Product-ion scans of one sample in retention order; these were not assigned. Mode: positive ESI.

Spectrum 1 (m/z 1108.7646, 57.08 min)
> 604.7398(234)
> 622.6746(65)
> 766.7246(50)
> 946.7588(103)
> 1090.8593(999)

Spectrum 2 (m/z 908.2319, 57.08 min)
> 149.0440(137)
> 223.0620(176)
> 225.0415(113)
> 266.9975(61)
> 281.0495(251)
> 285.0080(380)
> 299.0600(304)
> 341.0160(228)
> 355.0678(999)
> 359.0264(406)
> 371.0983(49)
> 429.0852(92)

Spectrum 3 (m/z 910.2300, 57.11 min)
> 149.0439(188)
> 223.0632(174)
> 225.0402(140)
> 281.0498(293)
> 283.0453(104)
> 285.0083(435)
> 286.0060(121)
> 299.0603(328)
> 300.0584(137)
> 341.0154(246)
> 342.0176(97)
> 343.0160(163)
> 355.0676(999)
> 356.0677(387)
> 357.0651(420)
> 359.0248(333)
> 360.0280(186)
> 361.0232(217)

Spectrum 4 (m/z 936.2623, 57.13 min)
> 281.0513(483)
> 330.2410(217)
> 341.0359(216)
> 355.0472(483)
> 371.1671(495)
> 429.1581(287)
> 445.0735(572)
> 519.1859(163)
> 528.4003(158)
> 652.4299(111)
> 675.5851(136)
> 753.8521(165)
> 875.8478(113)
> 876.7227(262)
> 877.6948(999)
> 891.8405(138)
> 917.9929(116)
> 918.7944(176)

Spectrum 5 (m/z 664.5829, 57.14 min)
> 552.4180(133)
> 607.5336(145)
> 608.4587(999)
> 609.1257(50)

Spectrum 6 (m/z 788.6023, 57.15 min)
> 184.0232(999)
> 185.0218(203)
> 186.0274(60)
> 745.6399(133)

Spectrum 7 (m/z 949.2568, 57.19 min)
> 315.1349(138)
> 360.1021(147)
> 373.1009(130)
> 589.6426(193)
> 611.5411(137)
> 659.5553(293)
> 665.0062(191)
> 701.5801(279)
> 712.8263(142)
> 730.6648(195)
> 802.9237(155)
> 867.4723(130)
> 881.9941(143)
> 889.8821(445)
> 890.9050(178)
> 916.6621(165)
> 930.8256(605)
> 931.9551(999)

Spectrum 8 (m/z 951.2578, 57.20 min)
> 297.0903(517)
> 311.3791(291)
> 491.0443(332)
> 551.6462(293)
> 554.5403(315)
> 582.5740(522)
> 637.6858(329)
> 673.6614(345)
> 695.5389(451)
> 733.4824(273)
> 827.2584(289)
> 865.5718(375)
> 891.7209(523)
> 907.8680(485)
> 915.5702(371)
> 919.9878(407)
> 932.7859(999)
> 933.7816(897)

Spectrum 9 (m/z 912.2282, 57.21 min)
> 281.0029(328)
> 283.0817(531)
> 341.0138(345)
> 342.9283(516)
> 355.0593(605)
> 356.0804(303)
> 357.0395(732)
> 371.1704(656)
> 372.1654(590)
> 373.0883(926)
> 429.0747(391)
> 431.0710(569)
> 445.1852(396)
> 446.0702(353)
> 447.1043(999)
> 448.0983(476)
> 449.0802(414)
> 521.1479(309)

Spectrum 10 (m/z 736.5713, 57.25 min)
> 184.0721(999)
> 185.0758(243)
> 186.0765(106)

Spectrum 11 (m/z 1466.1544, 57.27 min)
> 718.5886(65)
> 719.6827(65)
> 720.6631(819)
> 721.5940(45)
> 732.5835(53)
> 734.6578(179)
> 746.6349(999)
> 747.6628(127)
> 748.6302(110)
> 760.6807(143)
> 903.6849(79)
> 929.6926(76)
> 1407.1896(63)

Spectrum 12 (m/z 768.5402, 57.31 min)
> 627.6356(999)
> 709.5938(669)
> 725.5739(241)

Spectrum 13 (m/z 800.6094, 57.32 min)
> 184.0629(999)
> 185.0266(47)
> 657.6938(63)
> 658.6696(92)
> 659.6576(188)
> 756.6521(60)
> 757.6003(423)
> 782.7150(49)

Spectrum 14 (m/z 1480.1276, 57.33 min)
> 718.6741(47)
> 719.7208(54)
> 720.6926(549)
> 721.6753(194)
> 734.6526(591)
> 746.6846(999)
> 747.6271(64)
> 748.6517(162)
> 759.7517(112)
> 760.6764(469)
> 761.6505(47)
> 762.6646(88)
> 774.7833(70)
> 903.7378(174)
> 904.7896(156)
> 917.7861(94)
> 1421.3141(85)

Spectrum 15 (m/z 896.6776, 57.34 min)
> 314.1785(67)
> 464.3964(89)
> 612.3658(114)
> 657.8049(84)
> 702.5917(259)
> 710.7184(102)
> 711.6696(999)
> 755.7417(161)
> 815.7527(63)
> 836.6383(266)
> 837.6045(262)
> 838.6331(683)
> 852.3680(82)
> 853.7750(72)
> 860.7316(87)
> 861.8961(71)
> 878.0825(88)
> 878.7925(611)

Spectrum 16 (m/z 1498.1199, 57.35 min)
> 184.0720(999)
> 185.0752(109)
> 186.0771(62)
> 1243.8778(41)
> 1262.7394(42)
> 1297.2021(129)

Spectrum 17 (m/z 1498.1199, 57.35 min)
> 734.7600(395)
> 735.7412(741)
> 736.7014(459)
> 737.7421(213)
> 748.7513(285)
> 749.6270(189)
> 750.7712(312)
> 752.0342(147)
> 762.6967(999)
> 763.8079(783)
> 764.8073(505)
> 777.1270(100)
> 778.8185(118)
> 796.6639(138)
> 918.8184(217)
> 921.8903(142)
> 1078.9222(123)
> 1439.2356(100)

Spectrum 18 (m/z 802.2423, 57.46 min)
> 183.9763(999)
> 184.9842(162)
> 418.2889(61)
> 660.7584(78)
> 677.5945(459)
> 678.5941(317)
> 742.5536(72)
> 743.6292(41)
> 758.5874(337)
> 759.5940(269)
> 783.7269(65)
> 784.7379(80)

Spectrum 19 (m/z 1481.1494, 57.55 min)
> 719.7777(75)
> 720.6592(999)
> 721.6394(71)
> 734.6628(198)
> 735.6482(84)
> 736.6630(41)
> 746.7042(75)
> 747.6626(129)
> 748.6616(126)
> 761.7994(69)
> 762.6475(729)
> 763.6766(86)
> 776.6618(143)
> 903.6061(42)
> 945.6866(108)
> 1423.2330(77)

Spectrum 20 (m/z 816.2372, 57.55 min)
> 184.0722(999)
> 185.0759(259)
> 186.0767(195)

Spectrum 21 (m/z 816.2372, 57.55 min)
> 183.9759(999)
> 184.9870(313)
> 186.0438(200)
> 187.0634(55)
> 630.6255(237)
> 631.6122(342)
> 636.7191(40)
> 674.6699(55)
> 675.6267(160)
> 756.5581(57)
> 757.5944(329)
> 772.4429(45)
> 773.5968(131)
> 797.7516(193)
> 798.6904(92)

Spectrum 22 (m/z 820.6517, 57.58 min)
> 183.9626(736)
> 635.6525(44)
> 678.6002(320)
> 679.6222(892)
> 759.6567(95)
> 760.5859(999)
> 761.5879(464)
> 762.6248(489)
> 776.6312(344)
> 777.5801(188)
> 802.3667(74)

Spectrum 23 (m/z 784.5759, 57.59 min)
> 184.0189(46)
> 601.5793(153)
> 643.6537(45)
> 724.8979(116)
> 725.5811(999)
> 726.3864(42)

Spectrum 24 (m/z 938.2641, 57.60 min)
> 280.9840(349)
> 355.1321(502)
> 356.0400(360)
> 371.1376(160)
> 372.1047(152)
> 429.0514(248)
> 445.1320(477)
> 447.0503(232)
> 653.5187(203)
> 835.8265(153)
> 840.2585(174)
> 875.7937(260)
> 877.6989(250)
> 878.7286(999)
> 879.7731(237)
> 902.9244(216)
> 919.9812(467)
> 920.7770(365)

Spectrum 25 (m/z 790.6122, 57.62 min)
> 183.9938(999)
> 184.9937(192)
> 186.0419(52)
> 406.3360(104)
> 605.5712(128)
> 649.5634(95)
> 747.5223(93)

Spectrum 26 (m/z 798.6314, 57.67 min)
> 184.0403(999)
> 185.0254(178)
> 185.9815(57)
> 656.6730(54)
> 657.6628(373)
> 738.6405(61)
> 739.5953(81)
> 755.5914(134)

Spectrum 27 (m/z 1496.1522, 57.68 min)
> 734.6128(913)
> 748.6415(129)
> 762.6132(999)
> 763.6418(45)
> 776.7060(157)
> 917.7372(46)
> 945.8302(58)
> 1437.2537(53)

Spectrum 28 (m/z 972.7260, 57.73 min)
> 630.6875(287)
> 648.6727(42)
> 789.7739(152)
> 873.7654(41)
> 909.9243(101)
> 927.9856(40)
> 954.7976(999)
> 955.7253(50)

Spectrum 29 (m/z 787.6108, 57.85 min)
> 184.0408(999)
> 185.0062(177)
> 727.8029(64)
> 728.6021(116)
> 769.7599(97)

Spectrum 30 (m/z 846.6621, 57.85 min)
> 184.1459(118)
> 661.6795(189)
> 667.2748(87)
> 705.6433(999)
> 786.6388(92)
> 787.6628(359)
> 788.7015(152)
> 803.6733(108)
> 828.7671(156)

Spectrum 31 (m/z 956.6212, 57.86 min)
> 184.0726(105)
> 252.2666(120)
> 253.2701(118)
> 264.2669(999)
> 265.2702(723)
> 266.2739(180)
> 282.2773(135)
> 283.2815(77)
> 616.6227(45)

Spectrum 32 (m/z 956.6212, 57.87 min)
> 264.3174(393)
> 265.2159(285)
> 266.3057(50)
> 612.7480(227)
> 613.7184(446)
> 614.7361(999)
> 615.7456(94)
> 616.7361(178)
> 630.7095(253)
> 631.6857(569)
> 632.7235(847)
> 793.7711(41)
> 794.8263(120)
> 900.5347(43)
> 938.5927(88)
> 939.2333(41)

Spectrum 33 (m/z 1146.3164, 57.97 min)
> 281.0978(112)
> 282.0804(51)
> 341.0581(72)
> 355.0136(265)
> 356.0585(114)
> 371.1508(66)
> 429.0751(300)
> 430.1044(187)
> 445.1905(61)
> 446.0956(74)
> 503.1182(103)
> 504.1501(66)
> 1111.0967(127)
> 1112.2616(999)

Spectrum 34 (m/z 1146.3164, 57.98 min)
> 267.0175(56)
> 281.0594(109)
> 341.0262(133)
> 355.0448(354)
> 371.1435(78)
> 429.1216(448)
> 445.2339(84)
> 503.1478(163)
> 577.2286(45)
> 1095.1475(49)
> 1111.1934(999)

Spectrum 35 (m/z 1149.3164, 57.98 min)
> 281.0109(94)
> 341.0914(74)
> 341.9760(50)
> 355.1334(168)
> 356.0209(121)
> 357.1115(126)
> 371.1567(68)
> 429.1096(149)
> 430.0545(229)
> 431.2049(182)
> 432.0836(86)
> 503.1743(69)
> 504.1813(79)
> 506.1483(49)
> 578.9922(47)
> 1112.4767(91)
> 1113.6862(307)
> 1114.3683(999)

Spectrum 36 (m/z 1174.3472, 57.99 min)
> 267.0417(215)
> 281.1115(235)
> 282.0038(138)
> 341.0527(276)
> 342.0596(163)
> 355.1147(999)
> 356.1138(418)
> 371.1290(170)
> 372.1501(73)
> 429.1148(795)
> 430.1846(532)
> 445.1240(259)
> 446.1929(178)
> 503.2426(262)
> 504.1778(169)
> 1033.0413(94)
> 1111.3031(101)
> 1112.2805(467)

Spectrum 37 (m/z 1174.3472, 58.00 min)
> 250.9695(54)
> 266.9278(102)
> 280.9550(328)
> 324.9556(103)
> 340.9912(340)
> 355.0334(857)
> 371.1537(257)
> 429.0515(999)
> 445.1476(202)
> 503.1243(379)
> 519.2474(56)
> 576.9511(133)
> 651.1769(45)
> 1111.2124(411)

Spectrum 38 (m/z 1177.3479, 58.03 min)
> 341.0339(356)
> 341.9676(257)
> 342.9812(252)
> 355.0441(930)
> 356.1706(351)
> 357.2133(452)
> 358.1541(226)
> 429.1107(660)
> 430.0956(999)
> 431.2214(711)
> 432.3125(304)
> 445.1803(224)
> 446.1698(338)
> 447.1384(350)
> 504.1821(327)
> 505.2981(357)
> 1113.5709(262)
> 1114.3645(496)

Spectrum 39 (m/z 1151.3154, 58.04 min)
> 281.0418(50)
> 355.1677(58)
> 356.1055(95)
> 357.1161(54)
> 358.0495(62)
> 372.2070(40)
> 429.2126(136)
> 430.1543(80)
> 431.0892(171)
> 432.1015(92)
> 433.1739(46)
> 506.3017(42)
> 1115.2299(111)
> 1116.2792(999)

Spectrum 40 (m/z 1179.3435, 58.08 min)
> 282.0400(474)
> 284.2116(320)
> 355.0375(239)
> 356.0876(704)
> 357.1821(956)
> 358.1620(555)
> 373.1484(271)
> 429.1497(761)
> 430.1109(482)
> 431.1158(855)
> 432.1671(502)
> 503.2043(258)
> 504.2045(379)
> 505.2720(402)
> 506.4926(400)
> 878.7319(430)
> 1100.2322(413)
> 1116.2810(999)

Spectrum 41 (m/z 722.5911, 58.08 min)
> 184.0720(999)
> 185.0757(272)
> 186.0765(113)
> 598.5493(46)

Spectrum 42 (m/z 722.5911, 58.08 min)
> 184.0112(999)
> 184.9994(324)
> 185.9744(139)
> 598.6127(180)

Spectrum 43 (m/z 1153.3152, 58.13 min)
> 128.0311(506)
> 128.1416(999)
> 227.0565(463)
> 253.9397(410)
> 271.1985(458)
> 317.9748(544)
> 449.0104(480)
> 472.8338(416)
> 564.1420(605)
> 610.4031(488)
> 610.4775(469)
> 631.8332(518)
> 669.1923(521)
> 758.7672(501)
> 797.8741(439)
> 834.8781(458)

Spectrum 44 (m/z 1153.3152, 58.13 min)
> 283.0986(75)
> 355.2379(108)
> 358.1833(80)
> 359.1280(88)
> 431.1875(56)
> 432.2963(186)
> 433.1667(104)
> 434.1967(77)
> 506.1720(64)
> 1102.4688(54)
> 1117.3535(176)
> 1118.3673(999)

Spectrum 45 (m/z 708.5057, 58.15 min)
> 184.0722(300)
> 185.0759(74)
> 439.2010(193)
> 495.2633(999)
> 551.3253(480)
> 607.3878(104)

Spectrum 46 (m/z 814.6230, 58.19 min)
> 184.0154(999)
> 185.0128(132)
> 186.0333(64)
> 629.6226(172)
> 754.6445(40)
> 795.8047(78)
> 796.7531(90)

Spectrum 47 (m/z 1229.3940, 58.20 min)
> 466.5621(999)
> 480.3638(387)
> 588.5336(463)
> 601.3938(619)
> 751.6156(668)
> 785.5922(668)
> 834.4587(429)
> 891.9753(439)
> 937.9829(482)
> 998.0260(635)
> 1047.3186(429)
> 1059.0267(852)
> 1152.9540(697)
> 1169.1296(783)
> 1170.0205(445)
> 1170.8324(534)
> 1193.1661(438)
> 1210.9801(388)

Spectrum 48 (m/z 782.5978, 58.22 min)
> 146.9810(84)
> 184.0721(999)
> 264.2672(211)
> 389.3033(155)
> 390.3066(289)
> 391.3097(189)
> 392.2903(40)
> 393.2940(56)
> 599.4948(92)
> 602.5836(77)
> 723.5657(54)

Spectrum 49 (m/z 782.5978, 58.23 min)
> 184.0058(222)
> 389.3062(71)
> 390.4017(145)
> 391.3150(79)
> 392.3136(235)
> 393.3159(296)
> 394.2957(132)
> 599.5809(112)
> 602.6379(500)
> 604.6935(53)
> 620.6376(211)
> 641.5571(121)
> 722.6196(504)
> 723.5800(999)
> 763.6595(113)
> 764.6710(133)

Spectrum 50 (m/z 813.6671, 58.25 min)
> 184.0580(999)
> 185.0438(191)
> 186.0291(49)
> 753.6456(226)
> 754.6084(84)
> 794.8656(79)
> 795.7589(176)

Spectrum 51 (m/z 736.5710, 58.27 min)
> 124.9991(70)
> 184.0721(999)
> 185.0758(227)
> 186.0765(103)

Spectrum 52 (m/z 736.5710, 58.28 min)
> 184.0382(999)
> 185.0521(259)
> 186.0357(108)

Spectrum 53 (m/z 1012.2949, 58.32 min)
> 267.0589(92)
> 281.0414(212)
> 282.0547(169)
> 341.1292(190)
> 342.0150(193)
> 355.2183(283)
> 356.1392(153)
> 429.1226(553)
> 430.1416(568)
> 445.2516(118)
> 503.0995(434)
> 504.2144(335)
> 520.2804(107)
> 726.1359(93)
> 962.5575(180)
> 964.3267(999)
> 978.3445(546)
> 995.0972(97)

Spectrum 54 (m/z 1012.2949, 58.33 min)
> 267.0614(97)
> 281.0018(361)
> 341.1068(304)
> 355.0769(496)
> 371.0146(190)
> 429.1720(919)
> 445.1512(228)
> 503.2082(651)
> 519.2456(113)
> 755.3138(59)
> 871.7787(55)
> 955.6847(86)
> 961.6268(62)
> 962.5903(158)
> 963.3362(999)
> 975.9835(76)
> 977.3075(367)
> 993.8387(115)

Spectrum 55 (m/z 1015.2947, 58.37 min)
> 281.1515(385)
> 282.0583(177)
> 356.2209(123)
> 429.2737(301)
> 430.2383(171)
> 431.1708(312)
> 432.2194(223)
> 503.0834(114)
> 504.2975(337)
> 505.3109(180)
> 519.3422(214)
> 551.4384(118)
> 733.5983(137)
> 964.4507(131)
> 965.2922(92)
> 966.1727(999)
> 980.4834(243)
> 997.7719(88)

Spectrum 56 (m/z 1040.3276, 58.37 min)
> 266.9271(75)
> 281.0563(452)
> 324.9967(86)
> 341.1235(260)
> 355.1464(656)
> 371.0598(151)
> 415.1235(160)
> 429.0222(902)
> 429.8043(82)
> 445.1741(193)
> 502.4337(114)
> 503.2150(999)
> 519.0305(60)
> 962.0118(73)
> 963.2472(278)
> 965.4021(50)
> 977.2802(462)
> 1022.8950(50)

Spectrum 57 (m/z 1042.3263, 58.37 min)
> 281.0732(452)
> 282.0236(231)
> 283.0799(210)
> 341.0712(331)
> 355.1815(389)
> 356.1504(359)
> 357.1680(189)
> 371.2770(199)
> 429.1578(557)
> 430.2004(480)
> 431.1255(411)
> 447.2084(173)
> 503.2298(676)
> 504.1423(317)
> 505.2331(664)
> 963.9148(209)
> 965.2900(999)
> 979.3104(695)

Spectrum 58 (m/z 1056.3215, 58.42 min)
> 313.2233(121)
> 354.3144(65)
> 415.2407(45)
> 433.2743(999)
> 434.4670(171)
> 459.4056(78)
> 505.3340(141)
> 605.7769(44)
> 645.6985(192)
> 646.7936(129)
> 663.5753(59)
> 711.5328(63)
> 743.7000(43)
> 744.6067(144)
> 771.4592(99)
> 890.3965(82)
> 1038.0048(271)
> 1038.9821(217)

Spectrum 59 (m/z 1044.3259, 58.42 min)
> 281.0836(395)
> 282.1255(222)
> 283.0037(262)
> 356.1430(368)
> 358.0962(359)
> 372.1312(292)
> 429.1916(333)
> 430.1430(405)
> 431.2314(749)
> 432.2762(212)
> 503.3769(322)
> 504.1977(397)
> 505.1855(274)
> 507.1721(204)
> 580.9016(218)
> 966.4216(572)
> 967.2814(715)
> 981.3234(999)

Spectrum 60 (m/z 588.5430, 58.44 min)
> 262.2215(391)
> 313.2539(244)
> 314.2887(640)
> 315.2546(435)
> 553.5437(999)
> 554.4750(41)
> 558.7078(123)
> 570.5479(500)
> 571.5716(468)

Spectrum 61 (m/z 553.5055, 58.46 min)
> 123.1163(126)
> 124.1033(46)
> 125.0642(52)
> 137.1165(115)
> 138.0994(48)
> 151.1283(59)
> 165.1565(56)
> 221.2121(92)
> 222.2217(87)
> 239.2276(999)
> 240.2474(864)
> 241.2351(60)

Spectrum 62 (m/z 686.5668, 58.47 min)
> 149.0441(562)
> 221.0828(479)
> 225.0416(450)
> 239.0936(205)
> 285.0080(243)
> 287.0048(174)
> 299.0602(192)
> 341.0156(460)
> 341.3033(423)
> 342.0160(297)
> 343.0137(570)
> 355.0675(453)
> 356.0690(265)
> 357.0657(442)
> 359.0267(862)
> 360.0271(475)
> 361.0240(999)
> 431.0847(290)

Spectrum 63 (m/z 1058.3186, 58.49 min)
> 433.2470(392)
> 435.2181(400)
> 457.2979(276)
> 505.2867(238)
> 506.3559(195)
> 507.2405(188)
> 625.6710(206)
> 626.4088(193)
> 648.8085(236)
> 813.7081(368)
> 823.3470(190)
> 844.6669(233)
> 884.5858(232)
> 901.0499(189)
> 976.2928(219)
> 997.9420(290)
> 1039.9135(862)
> 1040.9366(999)

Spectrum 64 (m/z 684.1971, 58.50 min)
> 149.0440(313)
> 167.0544(62)
> 221.0829(368)
> 223.0621(63)
> 225.0414(301)
> 239.0934(189)
> 281.0496(125)
> 285.0079(232)
> 299.0601(162)
> 341.0159(666)
> 355.0677(605)
> 359.0265(999)
> 400.9827(118)
> 418.9930(67)
> 429.0862(351)
> 475.0016(57)

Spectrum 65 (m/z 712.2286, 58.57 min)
> 266.2792(498)
> 294.3650(151)
> 355.1487(72)
> 429.1014(528)
> 439.3790(879)
> 503.2274(77)
> 551.5343(999)
> 565.7129(101)
> 587.6985(85)
> 588.5442(69)
> 592.3098(92)
> 593.2095(164)
> 653.5291(70)
> 666.6072(130)
> 667.5531(70)
> 684.8035(72)
> 694.1528(111)
> 695.1150(115)

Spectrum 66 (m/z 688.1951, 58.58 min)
> 149.0440(384)
> 221.0831(292)
> 223.0789(265)
> 225.0419(273)
> 227.0377(240)
> 343.0136(592)
> 344.0142(235)
> 345.0125(219)
> 356.0688(189)
> 357.0659(561)
> 358.0659(241)
> 359.0301(300)
> 360.0267(311)
> 361.0238(999)
> 362.0243(339)
> 363.0221(346)
> 431.0840(287)
> 433.0818(236)

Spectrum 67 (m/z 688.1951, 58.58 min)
> 341.0753(74)
> 342.0535(67)
> 343.0109(164)
> 344.0410(71)
> 345.0075(71)
> 355.0438(62)
> 356.1453(65)
> 357.0720(199)
> 358.0293(78)
> 359.0465(104)
> 429.1199(158)
> 430.1127(226)
> 431.1051(999)
> 432.1077(585)
> 433.1062(746)
> 671.6087(223)

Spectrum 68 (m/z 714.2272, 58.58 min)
> 266.3127(856)
> 267.3256(361)
> 283.2875(381)
> 309.3777(362)
> 429.1811(395)
> 431.2004(478)
> 439.4359(506)
> 440.4510(999)
> 551.6282(211)
> 552.6812(694)
> 553.7106(235)
> 595.1515(250)
> 605.7794(229)
> 652.4468(221)
> 669.3114(393)
> 695.7501(206)
> 696.7030(482)
> 697.6305(574)

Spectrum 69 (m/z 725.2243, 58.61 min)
> 111.1427(57)
> 120.9651(82)
> 122.0871(46)
> 146.9809(999)
> 164.0071(86)
> 166.8456(46)
> 290.9823(49)
> 361.2719(67)
> 375.9958(52)
> 441.2405(71)
> 542.4796(85)
> 579.5297(273)
> 582.8475(64)
> 600.5563(105)
> 601.5112(239)
> 676.4850(53)

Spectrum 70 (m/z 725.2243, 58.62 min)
> 361.3802(125)
> 362.2894(103)
> 364.2042(385)
> 365.3435(176)
> 579.6791(95)
> 600.6251(178)
> 601.5537(999)
> 624.4977(61)
> 627.6021(59)
> 666.4974(78)
> 679.5712(48)
> 680.5562(99)
> 681.6443(133)
> 682.6429(64)
> 707.6511(150)

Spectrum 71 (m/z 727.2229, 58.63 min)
> 363.3896(125)
> 364.2468(504)
> 365.2959(266)
> 453.4430(999)
> 454.3884(842)
> 551.6262(255)
> 552.6230(886)
> 580.5686(150)
> 586.6422(196)
> 601.6605(129)
> 602.5743(868)
> 603.5682(465)
> 629.6160(217)
> 667.8136(159)
> 683.5900(692)
> 684.6096(415)
> 709.0281(165)
> 709.7922(192)

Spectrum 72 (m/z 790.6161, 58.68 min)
> 184.0722(999)
> 185.0759(318)
> 186.0766(215)

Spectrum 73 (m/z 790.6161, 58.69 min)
> 183.9818(999)
> 184.9703(338)
> 185.9873(213)
> 650.5539(78)
> 748.5771(69)

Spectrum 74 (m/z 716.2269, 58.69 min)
> 184.0999(430)
> 284.2613(53)
> 309.3021(73)
> 339.3409(266)
> 353.3169(65)
> 364.3263(403)
> 378.3012(999)
> 379.2034(73)
> 385.1353(50)
> 392.2703(87)
> 404.3785(67)
> 575.6511(505)
> 627.4110(40)
> 653.7241(113)
> 697.6740(129)
> 698.7177(465)

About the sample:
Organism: Mus musculus
Instrument: LTQ Orbitrap Velos Pro
This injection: material: lung; time: 7 days; method: lipidomics LC-MS/MS positive mode, LTQ Orbitrap Velos Pro
Project: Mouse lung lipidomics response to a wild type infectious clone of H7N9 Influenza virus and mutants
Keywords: omics, lipidomics, H7N9
